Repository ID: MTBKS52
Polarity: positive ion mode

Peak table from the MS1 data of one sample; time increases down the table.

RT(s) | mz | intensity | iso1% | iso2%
429 | 117.965 | 8.1e0 | - | -
429 | 375.292 | 5.1e0 | - | -
429 | 186.964 | 3.2e1 | - | -
430 | 130.969 | 3.2e1 | - | -
430 | 155.003 | 2.9e1 | - | -
430 | 557.181 | 1.1e1 | - | -
430 | 111.520 | 7.1e0 | - | -
430 | 598.346 | 9.5e0 | - | -
431 | 711.387 | 1.4e1 | - | -
431 | 196.146 | 7.1e0 | - | -
431 | 185.993 | 1.5e1 | - | -
431 | 107.082 | 6.1e0 | - | -
432 | 112.518 | 6.1e0 | - | -
432 | 362.153 | 6.1e0 | - | -
432 | 115.969 | 1.4e1 | - | -
432 | 307.089 | 8.1e0 | - | -
432 | 297.237 | 7.1e0 | - | -
433 | 661.288 | 1.0e1 | - | -
433 | 277.219 | 3.0e0 | - | -
433 | 149.958 | 1.0e1 | - | -
434 | 616.294 | 7.2e0 | - | -
435 | 137.994 | 5.1e0 | - | -
436 | 185.989 | 1.7e1 | - | -
437 | 241.885 | 1.1e1 | - | -
438 | 130.008 | 6.1e0 | - | -
438 | 111.987 | 1.7e1 | - | -
439 | 275.907 | 6.1e0 | - | -
439 | 182.990 | 3.0e1 | - | -
439 | 100.012 | 6.1e0 | - | -
439 | 102.017 | 4.1e0 | - | -
440 | 171.154 | 4.1e0 | - | -
441 | 114.973 | 9.1e0 | - | -
441 | 149.967 | 4.8e0 | - | -
442 | 110.021 | 2.3e1 | - | -
442 | 137.992 | 7.1e0 | - | -
442 | 101.078 | 4.1e0 | - | -
443 | 155.000 | 3.0e1 | - | -
443 | 126.959 | 5.1e0 | - | -
444 | 100.512 | 1.8e1 | - | -
444 | 159.970 | 1.1e1 | - | -
